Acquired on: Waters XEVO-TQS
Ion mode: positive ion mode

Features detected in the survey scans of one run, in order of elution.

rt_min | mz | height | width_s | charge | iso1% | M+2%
1.94 | 88.151 | 1.6e6 | 19 | - | - | -
1.96 | 96.925 | 1.9e6 | 9 | - | - | -
1.96 | 110.631 | 1.9e6 | 5 | - | - | -
1.96 | 197.213 | 1.8e6 | 30 | - | - | -
1.96 | 175.568 | 1.7e6 | 20 | - | - | -
1.96 | 170.957 | 1.5e6 | 22 | - | - | -
1.96 | 129.907 | 1.5e6 | 8 | - | - | -
1.96 | 179.346 | 1.4e6 | 8 | - | - | -
1.96 | 90.585 | 1.4e6 | 11 | - | - | -
1.96 | 138.745 | 1.2e6 | 11 | - | - | -
1.97 | 161.351 | 3.3e6 | 5 | - | - | -
1.97 | 235.635 | 2.6e6 | 21 | - | - | -
1.97 | 180.755 | 2.5e6 | 8 | - | - | -
1.97 | 84.245 | 2.3e6 | 25 | - | - | -
1.97 | 94.748 | 2.1e6 | 29 | - | - | -
1.97 | 73.741 | 1.9e6 | 15 | - | - | -
1.97 | 57.538 | 1.7e6 | 12 | - | - | -
1.97 | 159.238 | 1.7e6 | 18 | - | - | -
1.99 | 236.403 | 3.8e6 | 19 | - | - | -
1.99 | 236.211 | 3.3e6 | 20 | - | - | -
1.99 | 55.745 | 2.1e6 | 35 | - | - | -
1.99 | 152.578 | 1.7e6 | 5 | - | - | -
1.99 | 131.060 | 1.5e6 | 11 | - | - | -
1.99 | 130.996 | 1.5e6 | 17 | - | - | -
1.99 | 162.056 | 1.4e6 | 7 | - | - | -
1.99 | 148.607 | 1.4e6 | 8 | - | - | -
1.99 | 178.898 | 1.1e6 | 10 | - | - | -
2.01 | 141.563 | 4.0e6 | 47 | - | - | -
2.01 | 235.955 | 3.9e6 | 20 | - | - | -
2.01 | 117.419 | 2.6e6 | 57 | - | - | -
2.01 | 72.268 | 2.0e6 | 7 | - | - | -
2.01 | 72.076 | 1.7e6 | 6 | - | - | -
2.01 | 199.262 | 1.7e6 | 29 | - | - | -
2.01 | 134.967 | 1.5e6 | 21 | - | - | -
2.01 | 109.222 | 1.4e6 | 7 | - | - | -
2.01 | 237.107 | 1.3e6 | 8 | - | - | -
2.02 | 141.755 | 5.2e6 | 29 | - | - | -
2.02 | 235.763 | 3.7e6 | 24 | - | - | -
2.02 | 56.513 | 2.0e6 | 10 | - | - | -
2.02 | 95.068 | 1.8e6 | 17 | - | - | -
2.02 | 132.597 | 1.7e6 | 42 | - | - | -
2.02 | 199.326 | 1.5e6 | 11 | - | - | -
2.02 | 158.533 | 1.1e6 | 9 | - | - | -
2.04 | 235.827 | 3.9e6 | 19 | - | - | -
2.04 | 236.467 | 3.3e6 | 11 | - | - | -
2.04 | 235.699 | 3.1e6 | 20 | - | - | -
2.04 | 101.280 | 2.5e6 | 50 | - | - | -
2.04 | 158.790 | 2.3e6 | 10 | - | - | -
2.04 | 133.301 | 2.2e6 | 22 | - | - | -
2.04 | 158.918 | 1.9e6 | 6 | - | - | -
2.04 | 99.935 | 1.6e6 | 8 | - | - | -
2.04 | 183.316 | 1.4e6 | 8 | - | - | -
2.04 | 155.331 | 1.3e6 | 10 | - | - | -
2.06 | 142.331 | 5.0e6 | 23 | - | - | -
2.06 | 165.322 | 4.3e6 | 30 | - | - | -
2.06 | 236.019 | 4.0e6 | 18 | - | - | -
2.06 | 236.083 | 3.9e6 | 19 | - | - | -
2.06 | 83.989 | 2.1e6 | 64 | - | - | -
2.06 | 56.577 | 2.0e6 | 59 | - | - | -
2.06 | 199.006 | 1.8e6 | 23 | - | - | -
2.06 | 165.834 | 1.6e6 | 13 | - | - | -
2.06 | 71.756 | 1.4e6 | 12 | - | - | -
2.07 | 235.891 | 4.7e6 | 9 | - | - | -
2.07 | 141.627 | 4.1e6 | 17 | - | - | -
2.07 | 123.887 | 3.8e6 | 38 | - | - | -
2.07 | 165.386 | 3.6e6 | 19 | - | - | -
2.07 | 236.339 | 3.6e6 | 19 | - | - | -
2.07 | 101.216 | 3.6e6 | 10 | - | - | -
2.07 | 149.248 | 3.5e6 | 16 | - | - | -
2.07 | 101.024 | 3.5e6 | 11 | - | - | -
2.07 | 236.531 | 3.3e6 | 11 | - | - | -
2.07 | 123.823 | 3.1e6 | 58 | - | - | -
2.07 | 124.336 | 3.0e6 | 40 | - | - | -
2.07 | 149.184 | 2.4e6 | 15 | - | - | -
2.07 | 144.188 | 2.4e6 | 10 | - | - | -
2.07 | 56.321 | 2.4e6 | 7 | - | - | -
2.07 | 159.174 | 2.3e6 | 67 | - | - | -
2.07 | 174.415 | 2.3e6 | 9 | - | - | -
2.07 | 103.650 | 2.2e6 | 14 | - | - | -
2.07 | 84.053 | 2.1e6 | 35 | - | - | -
2.07 | 121.070 | 1.9e6 | 23 | - | - | -
2.07 | 83.092 | 1.9e6 | 20 | - | - | -
2.07 | 83.924 | 1.8e6 | 42 | - | - | -
2.07 | 84.181 | 1.7e6 | 6 | - | - | -
2.07 | 82.900 | 1.7e6 | 17 | - | - | -
2.07 | 140.922 | 1.6e6 | 7 | - | - | -
2.09 | 236.275 | 4.0e6 | 22 | - | - | -
2.09 | 100.832 | 3.9e6 | 29 | - | - | -
2.09 | 100.704 | 3.5e6 | 24 | - | - | -
2.09 | 100.960 | 3.5e6 | 27 | - | - | -
2.09 | 100.768 | 3.0e6 | 18 | - | - | -
2.09 | 197.085 | 3.0e6 | 50 | - | - | -
2.09 | 123.631 | 2.6e6 | 8 | - | - | -
2.09 | 158.982 | 2.3e6 | 75 | - | - | -
2.09 | 165.450 | 2.2e6 | 55 | - | - | -
2.09 | 56.257 | 2.0e6 | 36 | - | - | -
2.09 | 72.140 | 2.0e6 | 16 | - | - | -
2.09 | 104.418 | 2.0e6 | 10 | - | - | -
2.09 | 183.124 | 1.6e6 | 30 | - | - | -
2.09 | 129.843 | 1.5e6 | 10 | - | - | -
